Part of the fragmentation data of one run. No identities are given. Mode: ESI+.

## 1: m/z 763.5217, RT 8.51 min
101.0433	1.00
102.0461	0.05
102.0997	0.06
104.0795	0.15
498.3750	0.10
502.4035	0.05
760.6086	0.21
761.6118	0.12

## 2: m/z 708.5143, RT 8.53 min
439.1988	0.16
440.2014	0.04
495.2626	0.94
496.2659	0.31
497.2680	0.05
551.3262	1.00
552.3308	0.40
553.3343	0.08
607.3906	0.86
608.3947	0.39
609.3978	0.09
663.4543	0.61
664.4583	0.33
665.4619	0.06

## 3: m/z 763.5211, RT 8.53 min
101.0433	1.00
102.0459	0.07
104.0803	0.16
236.1336	0.14
474.3773	0.06
480.3644	0.05
498.3763	0.29
499.3796	0.07
500.3908	0.04
502.4081	0.06
750.5870	0.06
760.6107	0.65
761.6119	0.35

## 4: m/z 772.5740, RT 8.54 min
236.1326	0.06
317.1982	0.05
496.3580	0.05
500.3921	0.11
671.5241	0.06
685.5026	1.00
686.5071	0.46
687.5166	0.58
688.5231	0.22
689.5283	0.06
698.5341	0.05
715.5091	0.04
751.5956	0.05
760.6115	0.21
769.6049	0.10
770.6050	0.04
772.5744	0.33

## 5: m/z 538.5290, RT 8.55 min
114.0655	0.05
406.3958	0.05
408.4139	0.95
409.4166	0.31
410.4196	0.05
521.5042	0.04
536.5114	0.06
538.5277	1.00

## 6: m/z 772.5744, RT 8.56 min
236.1334	0.05
317.1971	0.05
500.3920	0.10
671.5222	0.06
685.5037	1.00
686.5075	0.49
687.5180	0.51
688.5220	0.21
689.5325	0.06
698.5378	0.06
713.4968	0.05
715.5120	0.05
751.5947	0.04
760.6107	0.17
769.6045	0.10
772.5723	0.34

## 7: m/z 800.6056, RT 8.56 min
184.0536	0.06
538.3708	0.05
697.5392	0.14
698.5413	0.06
711.5192	0.78
712.5238	0.37
713.5343	1.00
714.5392	0.44
715.5428	0.15
716.5502	0.05
724.5506	0.05
739.5165	0.05
741.5303	0.12
797.6358	0.07
798.5894	0.35
800.6052	0.77

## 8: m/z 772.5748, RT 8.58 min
236.1341	0.05
317.1982	0.05
500.3921	0.10
671.5215	0.05
685.5045	1.00
686.5065	0.44
687.5176	0.50
688.5213	0.18
689.5295	0.05
698.5369	0.06
713.4998	0.04
715.5140	0.04
760.6129	0.16
769.6069	0.09
772.5728	0.35

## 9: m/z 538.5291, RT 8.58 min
114.0657	0.04
171.1284	0.04
406.3976	0.04
408.4137	0.97
409.4171	0.30
521.5034	0.04
536.5122	0.05
538.5293	1.00

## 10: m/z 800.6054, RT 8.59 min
184.0546	0.06
538.3713	0.05
697.5430	0.14
698.5469	0.06
711.5203	0.85
712.5243	0.39
713.5342	1.00
714.5391	0.45
715.5475	0.21
716.5490	0.05
717.5328	0.04
724.5479	0.05
739.5159	0.05
741.5290	0.09
742.5369	0.06
797.6376	0.07
798.5905	0.37
800.6055	0.89

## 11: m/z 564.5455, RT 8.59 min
171.1293	0.03
188.1565	0.03
434.4310	0.73
435.4337	0.26
436.4352	0.03
547.5220	0.03
564.5451	1.00

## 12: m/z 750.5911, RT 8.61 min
144.0791	0.03
236.1337	0.13
456.3630	0.07
474.3749	0.44
475.3785	0.13
494.3432	0.03
496.3593	0.06
512.3550	0.10
513.3586	0.03
734.5955	0.60
735.5980	0.27
736.6063	0.11
750.5906	1.00

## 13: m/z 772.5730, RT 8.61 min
236.1334	0.05
500.3911	0.08
671.5229	0.04
685.5028	1.00
686.5062	0.44
687.5172	0.43
688.5217	0.15
689.5322	0.05
698.5359	0.06
715.5161	0.05
760.6113	0.14
769.6053	0.09
772.5732	0.36

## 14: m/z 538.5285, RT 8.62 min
188.1563	0.04
406.3999	0.05
408.4135	0.93
409.4178	0.30
410.4200	0.04
536.5133	0.05
538.5283	1.00

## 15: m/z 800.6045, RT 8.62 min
184.0539	0.05
236.1349	0.05
317.1990	0.04
498.3760	0.04
538.3723	0.07
697.5397	0.14
698.5432	0.06
711.5193	0.97
712.5229	0.45
713.5342	0.94
714.5369	0.43
715.5469	0.20
716.5541	0.06
724.5535	0.05
739.5115	0.04
741.5321	0.09
742.5330	0.06
779.6219	0.06
797.6326	0.08
798.5893	0.41
800.6049	1.00

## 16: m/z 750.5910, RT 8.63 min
236.1337	0.12
456.3631	0.06
474.3757	0.43
475.3785	0.12
494.3452	0.02
496.3587	0.07
512.3564	0.11
513.3601	0.04
734.5951	0.61
735.5989	0.26
736.6041	0.09
750.5904	1.00

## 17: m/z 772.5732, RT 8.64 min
236.1345	0.05
317.1977	0.04
500.3916	0.11
512.3550	0.05
671.5229	0.05
685.5027	1.00
686.5067	0.44
687.5157	0.43
688.5214	0.12
698.5342	0.05
713.5044	0.04
758.5934	0.04
760.6122	0.14
769.6046	0.09
772.5726	0.35

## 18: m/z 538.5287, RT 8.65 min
188.1573	0.04
256.2493	0.05
282.2678	0.05
406.3984	0.06
408.4136	0.91
409.4174	0.30
410.4218	0.05
521.5063	0.05
536.5126	0.07
538.5284	1.00

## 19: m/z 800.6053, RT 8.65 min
184.0538	0.04
236.1339	0.06
498.3751	0.05
538.3734	0.11
697.5405	0.09
698.5421	0.05
711.5188	1.00
712.5223	0.42
713.5328	0.81
714.5380	0.37
715.5464	0.16
716.5503	0.05
724.5479	0.07
739.5174	0.05
741.5327	0.10
742.5362	0.04
779.6261	0.07
797.6338	0.08
798.5908	0.40
800.6061	0.96

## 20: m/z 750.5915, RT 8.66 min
144.0791	0.03
236.1343	0.11
456.3645	0.06
474.3751	0.40
475.3792	0.10
494.3440	0.02
496.3602	0.05
512.3553	0.10
513.3598	0.03
734.5961	0.52
735.5995	0.22
736.6063	0.07
750.5912	1.00

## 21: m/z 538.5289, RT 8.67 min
171.1294	0.04
256.2502	0.04
282.2679	0.09
406.3983	0.05
408.4138	0.98
409.4178	0.27
410.4205	0.05
521.5054	0.05
536.5123	0.07
538.5279	1.00

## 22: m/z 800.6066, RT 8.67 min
236.1337	0.06
303.2186	0.04
498.3782	0.06
503.4097	0.04
538.3707	0.13
539.3755	0.05
697.5408	0.08
698.5416	0.04
711.5198	0.88
712.5236	0.39
713.5336	0.65
714.5389	0.31
715.5443	0.14
717.5289	0.04
724.5496	0.06
739.5135	0.06
741.5269	0.06
779.6246	0.09
786.6302	0.07
797.6367	0.11
798.5903	0.38
800.6064	1.00

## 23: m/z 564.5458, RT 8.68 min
114.0639	0.03
188.1559	0.03
434.4302	0.79
435.4337	0.25
436.4384	0.06
547.5191	0.04
564.5445	1.00

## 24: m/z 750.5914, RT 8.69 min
144.0790	0.02
236.1339	0.10
456.3638	0.05
474.3747	0.36
475.3786	0.10
494.3436	0.03
496.3602	0.05
512.3550	0.11
513.3583	0.03
734.5954	0.44
735.5991	0.19
736.6049	0.06
750.5907	1.00

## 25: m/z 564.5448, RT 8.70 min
114.0651	0.04
434.4302	0.80
435.4326	0.28
436.4381	0.03
547.5239	0.05
561.5228	0.04
564.5449	1.00

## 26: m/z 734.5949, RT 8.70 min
84.0518	0.04
130.0617	0.08
144.0795	0.03
222.1166	0.03
236.1349	0.14
454.3480	0.04
460.3581	0.13
461.3626	0.03
463.2760	0.03
470.3431	0.14
471.3451	0.04
472.3585	0.29
473.3628	0.08
474.3737	0.10
475.3761	0.03
480.3639	0.06
498.3760	0.18
499.3784	0.06
720.5812	0.11
721.5862	0.05
732.5804	0.25
734.5948	1.00

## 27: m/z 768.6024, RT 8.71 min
236.1334	0.08
456.3622	0.05
474.3741	0.23
475.3787	0.07
502.4082	0.07
503.4120	0.06
512.3562	0.06
668.5090	0.09
669.5131	0.05
685.5031	1.00
686.5068	0.30
687.5182	0.07
734.5949	0.13
747.6003	0.05
748.6053	0.10
749.6095	0.05
750.5916	0.21
751.5958	0.13
765.6393	0.24
766.5891	0.32
766.6460	0.26
768.6003	0.54

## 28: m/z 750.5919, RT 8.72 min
144.0793	0.02
236.1341	0.09
456.3644	0.05
474.3758	0.34
475.3793	0.09
494.3451	0.02
496.3611	0.04
512.3564	0.10
513.3600	0.03
734.5963	0.39
735.6000	0.17
736.6073	0.05
750.5919	1.00

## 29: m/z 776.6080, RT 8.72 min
236.1338	0.10
482.3814	0.04
496.3600	0.09
498.3750	0.06
500.3914	0.30
501.3949	0.09
512.3561	0.09
514.3717	0.03
686.5078	0.06
687.5157	0.04
758.5955	0.04
760.6122	0.66
761.6155	0.30
762.6243	0.12
763.6299	0.03
774.5899	0.04
776.6074	1.00

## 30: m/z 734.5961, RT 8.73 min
84.0513	0.05
130.0621	0.08
144.0791	0.04
222.1170	0.04
236.1342	0.17
454.3485	0.05
460.3599	0.15
461.3625	0.03
463.2786	0.02
470.3441	0.13
471.3475	0.05
472.3593	0.29
473.3626	0.09
474.3769	0.09
475.3772	0.03
480.3651	0.06
498.3752	0.20
499.3784	0.06
720.5812	0.12
721.5818	0.04
732.5806	0.25
734.5956	1.00

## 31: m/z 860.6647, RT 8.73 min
498.3752	0.01
798.5927	0.06
799.5920	0.03
800.6016	0.01
830.6217	0.01
846.6699	0.01
847.6862	0.01
857.6127	0.01
857.6612	0.01
858.6193	0.01
858.6830	0.01
860.6656	1.00

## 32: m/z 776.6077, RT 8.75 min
236.1341	0.09
482.3813	0.04
496.3614	0.06
498.3772	0.05
500.3929	0.27
501.3963	0.08
502.4041	0.02
512.3566	0.09
513.3602	0.03
514.3706	0.03
685.5042	0.03
686.5078	0.09
687.5153	0.06
688.5210	0.02
758.5981	0.03
760.6129	0.47
761.6168	0.22
762.6254	0.10
763.6318	0.03
773.5777	0.04
774.5897	0.05
776.6085	1.00

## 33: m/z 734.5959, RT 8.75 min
84.0514	0.06
130.0620	0.08
144.0800	0.03
172.0768	0.03
208.0997	0.03
222.1181	0.04
236.1338	0.17
454.3511	0.04
460.3600	0.12
461.3622	0.04
470.3450	0.15
471.3450	0.04
472.3595	0.31
473.3653	0.09
474.3741	0.11
480.3652	0.05
498.3758	0.21
499.3787	0.07
720.5834	0.11
721.5831	0.03
732.5810	0.31
734.5963	1.00

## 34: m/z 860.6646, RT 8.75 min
760.6086	0.01
761.6181	0.01
798.5904	0.03
799.5969	0.01
800.6013	0.01
846.6785	0.01
857.5203	0.01
858.6462	0.01
860.6653	1.00

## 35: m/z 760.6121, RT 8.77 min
236.1335	0.13
480.3647	0.09
481.3676	0.03
498.3756	0.50
499.3784	0.15
500.3829	0.03
758.5916	0.02
760.6118	1.00

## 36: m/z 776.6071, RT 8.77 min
236.1334	0.07
482.3809	0.04
494.3445	0.02
496.3602	0.05
498.3756	0.04
500.3920	0.26
501.3949	0.07
512.3555	0.10
513.3590	0.03
514.3694	0.03
685.5031	0.06
686.5067	0.19
687.5148	0.11
688.5195	0.03
758.5977	0.02
760.6122	0.35
761.6152	0.16
762.6241	0.09
763.6317	0.03
773.5760	0.08
774.5876	0.08
776.6068	1.00

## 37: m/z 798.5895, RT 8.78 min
236.1338	0.08
317.1971	0.05
502.4058	0.10
503.4102	0.05
538.3722	0.09
656.5058	0.05
711.5194	1.00
712.5239	0.51
713.5322	0.36
714.5378	0.13
715.5453	0.05
724.5509	0.05
777.6140	0.06
778.6237	0.15
779.6280	0.07
794.6169	0.06
795.6220	0.24
796.6311	0.25
798.5910	0.42

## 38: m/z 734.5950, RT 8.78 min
84.0506	0.07
130.0625	0.08
144.0806	0.04
172.0771	0.04
208.1006	0.04
222.1173	0.04
236.1331	0.16
452.3316	0.03
454.3509	0.04
460.3598	0.18
463.2768	0.05
470.3426	0.21
471.3485	0.05
472.3591	0.31
473.3612	0.08
474.3749	0.10
480.3649	0.06
498.3742	0.23
499.3794	0.07
720.5812	0.13
732.5787	0.37
734.5955	1.00

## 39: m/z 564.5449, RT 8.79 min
188.1579	0.03
434.4307	0.73
435.4342	0.24
436.4368	0.05
547.5198	0.04
564.5447	1.00

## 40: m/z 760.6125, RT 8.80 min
144.0791	0.03
236.1342	0.13
480.3651	0.10
481.3682	0.03
498.3761	0.51
499.3800	0.16
500.3821	0.03
758.5941	0.03
760.6121	1.00

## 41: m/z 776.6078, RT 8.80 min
236.1340	0.09
482.3818	0.04
494.3447	0.02
496.3609	0.04
498.3767	0.04
500.3914	0.26
501.3946	0.08
502.4015	0.02
512.3560	0.10
513.3589	0.03
514.3715	0.03
685.5037	0.07
686.5064	0.21
687.5146	0.12
688.5207	0.04
760.6125	0.30
761.6150	0.14
762.6262	0.11
763.6299	0.04
773.5776	0.10
774.5870	0.07
776.6074	1.00

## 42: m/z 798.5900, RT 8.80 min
236.1343	0.08
317.1991	0.04
502.4071	0.11
503.4132	0.04
538.3739	0.09
656.5095	0.04
695.5288	0.04
711.5190	1.00
712.5217	0.47
713.5337	0.33
714.5383	0.12
715.5467	0.06
724.5533	0.05
777.6128	0.04
778.6226	0.14
779.6264	0.07
794.6213	0.06
795.6201	0.19
796.6320	0.23
798.5897	0.36

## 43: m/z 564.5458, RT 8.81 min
188.1568	0.03
434.4307	0.84
435.4349	0.30
436.4359	0.04
547.5281	0.04
564.5451	1.00

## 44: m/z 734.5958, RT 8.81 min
84.0514	0.04
130.0615	0.06
144.0789	0.03
208.1019	0.04
222.1185	0.03
236.1346	0.17
454.3499	0.05
460.3583	0.13
461.3618	0.04
463.2786	0.07
470.3444	0.21
471.3486	0.06
472.3598	0.30
473.3638	0.09
474.3744	0.10
480.3643	0.05
498.3753	0.23
499.3768	0.06
720.5831	0.10
721.5811	0.03
732.5793	0.38
734.5958	1.00

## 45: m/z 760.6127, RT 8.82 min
236.1340	0.13
480.3647	0.09
481.3688	0.03
498.3761	0.51
499.3795	0.15
500.3826	0.03
758.5944	0.03
760.6122	1.00

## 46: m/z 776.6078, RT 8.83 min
236.1338	0.07
482.3799	0.04
494.3453	0.02
496.3594	0.04
498.3733	0.03
500.3915	0.27
501.3959	0.07
502.4040	0.02
512.3557	0.09
513.3583	0.03
514.3696	0.03
685.5040	0.05
686.5074	0.17
687.5165	0.09
688.5198	0.03
760.6122	0.26
761.6151	0.12
762.6265	0.15
763.6325	0.05
773.5761	0.07
774.5864	0.07
776.6076	1.00

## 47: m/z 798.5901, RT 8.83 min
236.1348	0.12
498.3795	0.10
502.4055	0.13
503.4094	0.07
538.3716	0.15
539.3732	0.07
656.5076	0.06
711.5195	1.00
712.5231	0.47
713.5321	0.39
714.5385	0.15
715.5530	0.07
724.5515	0.08
735.5993	0.09
739.5100	0.05
777.6146	0.08
778.6235	0.21
779.6265	0.11
794.6156	0.07
795.6219	0.27
796.6316	0.38
798.5909	0.45

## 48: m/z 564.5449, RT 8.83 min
114.0653	0.03
188.1569	0.04
434.4310	0.70
435.4344	0.23
436.4416	0.03
547.5231	0.03
564.5451	1.00

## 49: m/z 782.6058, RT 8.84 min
236.1338	0.15
474.3765	0.09
496.3622	0.05
498.3747	0.15
499.3797	0.05
500.3911	0.20
501.3944	0.13
502.4038	0.11
628.4775	0.04
695.5255	0.24
696.5282	0.10
750.5942	0.12
751.5944	0.06
760.6119	0.10
761.6161	0.36
762.6279	1.00
763.6304	0.49
764.6302	0.15
778.6223	0.16
779.6277	0.50
780.6299	0.26
782.6005	0.21

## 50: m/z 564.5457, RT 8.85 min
114.0648	0.04
188.1564	0.05
434.4307	0.77
435.4337	0.28
436.4372	0.05
547.5174	0.03
564.5446	1.00

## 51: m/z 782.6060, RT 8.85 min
236.1341	0.15
474.3778	0.08
496.3624	0.07
498.3753	0.13
499.3792	0.06
500.3923	0.16
501.3971	0.10
502.4053	0.09
628.4783	0.04
695.5242	0.25
696.5284	0.12
750.5922	0.09
751.5934	0.05
760.6138	0.06
761.6160	0.21
762.6273	1.00
763.6320	0.49
764.6312	0.12
778.6237	0.13
779.6262	0.48
780.6328	0.24
782.6016	0.23

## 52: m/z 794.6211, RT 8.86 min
236.1335	0.17
474.3730	0.09
496.3592	0.10
500.3888	0.09
502.4074	0.30
514.4069	0.13
711.5197	1.00
712.5243	0.38
713.5334	0.12
734.5963	0.54
735.5989	0.31
758.5934	0.10
759.5974	0.20
760.6102	0.15
774.6275	0.57
775.6320	0.22
776.6162	0.22
778.6247	0.30
779.6205	0.12
791.6279	0.26
792.6376	0.58
794.6207	0.77

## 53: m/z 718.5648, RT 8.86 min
114.0275	0.09
148.0756	0.15
158.0592	0.37
172.0755	0.08
176.0717	0.17
194.0839	0.43
208.1012	0.13
236.1297	0.06
318.2662	0.09
337.2679	0.17
364.2764	1.00
365.2791	0.25
438.3136	0.16
446.3421	0.17
456.3272	0.86
457.3308	0.28
458.3415	0.14
460.3605	0.09
484.3249	0.10
498.3786	0.13
599.5013	0.14
718.5635	0.52

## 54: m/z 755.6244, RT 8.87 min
144.0789	0.04
236.1344	0.26
456.3631	0.05
474.3752	0.38
475.3792	0.15
476.3789	0.05
480.3640	0.13
496.3592	0.08
498.3760	0.63
499.3788	0.07
514.3696	0.07
734.5945	0.23
735.5995	0.13
736.6107	0.44
737.6136	0.18
738.6172	0.05
751.5946	0.06
752.6040	1.00
753.6084	0.42
755.6237	0.06

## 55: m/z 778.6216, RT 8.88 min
236.1338	0.15
482.3793	0.06
496.3603	0.06
498.3763	0.10
500.3911	0.36
501.3936	0.11
502.4052	0.07
512.3563	0.11
514.3685	0.06
687.5145	0.06
688.5218	0.13
689.5317	0.15
695.5239	0.23
696.5256	0.07
760.6121	0.15
761.6146	0.08
762.6270	0.53
763.6289	0.22
764.6332	0.06
775.5934	0.07
776.6062	1.00
778.6213	0.65

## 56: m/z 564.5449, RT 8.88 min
188.1560	0.03
434.4302	0.79
435.4334	0.28
436.4367	0.04
547.5218	0.04
564.5446	1.00

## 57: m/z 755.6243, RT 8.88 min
144.0786	0.05
236.1338	0.27
456.3639	0.06
474.3751	0.40
475.3772	0.15
476.3809	0.04
480.3636	0.14
496.3607	0.09
498.3757	0.68
499.3795	0.08
514.3680	0.09
669.5058	0.08
734.5959	0.23
735.5991	0.12
736.6108	0.52
737.6136	0.21
738.6180	0.06
751.5936	0.05
752.6042	1.00
753.6089	0.48
755.6201	0.06

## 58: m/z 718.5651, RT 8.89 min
102.0273	0.09
130.0608	0.08
148.0739	0.13
158.0591	0.40
172.0739	0.08
176.0718	0.12
194.0833	0.53
236.1346	0.08
337.2646	0.15
364.2764	1.00
365.2805	0.28
438.3161	0.24
446.3450	0.13
456.3277	0.90
457.3282	0.18
458.3416	0.25
460.3580	0.11
484.3234	0.10
498.3742	0.08
599.5024	0.10
716.5464	0.10
718.5624	0.59

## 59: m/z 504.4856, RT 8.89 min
85.0460	0.02
99.0640	0.08
100.0656	0.01
156.1283	0.02
406.3975	0.13
407.4016	0.05
408.4120	0.02
420.4152	0.02
421.4146	0.01
434.4346	0.01
502.3722	0.01
502.4572	0.01
504.4854	1.00

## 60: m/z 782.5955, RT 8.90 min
236.1343	0.12
415.2768	0.07
474.3749	0.05
496.3577	0.06
498.3753	0.14
499.3801	0.06
500.3912	0.17
501.3946	0.09
502.4063	0.12
695.5250	1.00
696.5276	0.48
697.5309	0.12
708.5576	0.15
709.5602	0.06
761.6155	0.09
762.6272	0.95
763.6312	0.50
764.6338	0.11
778.6254	0.09
779.6270	0.44
780.6337	0.22
782.5945	0.68

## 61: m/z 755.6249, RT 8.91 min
144.0795	0.04
236.1341	0.28
456.3638	0.06
474.3751	0.41
475.3779	0.14
480.3644	0.13
496.3609	0.10
498.3761	0.68
499.3788	0.08
514.3693	0.08
667.4901	0.05
669.5074	0.10
734.5952	0.20
735.5997	0.12
736.6103	0.56
737.6157	0.23
738.6169	0.06
752.6057	1.00
753.6097	0.49
755.6197	0.06

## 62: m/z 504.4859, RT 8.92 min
85.0454	0.01
99.0638	0.06
156.1269	0.01
406.3988	0.12
407.4040	0.05
408.4089	0.02
409.4066	0.01
420.4135	0.02
421.4135	0.01
422.4301	0.01
434.4284	0.01
501.3693	0.01
502.3853	0.01
502.4629	0.01
504.4856	1.00

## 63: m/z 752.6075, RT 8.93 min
144.0792	0.04
236.1340	0.22
456.3653	0.09
457.3709	0.03
474.3757	0.61
475.3783	0.19
476.3808	0.03
496.3606	0.09
498.3755	0.08
512.3572	0.08
514.3703	0.08
515.3748	0.03
667.4944	0.05
669.5074	0.07
734.5959	0.23
735.5990	0.12
736.6116	0.53
737.6155	0.22
738.6194	0.04
749.5817	0.04
750.5917	0.70
752.6068	1.00

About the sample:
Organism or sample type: Suillellus amygdalinus
Instrument: impact HD
Material: mushroom fruiting body tissue
Extract: methanol
Setting: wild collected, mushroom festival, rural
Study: Mount Pisgah Mushrooms 2019 Samples
Tags: Mushrooms, Mount Pisgah
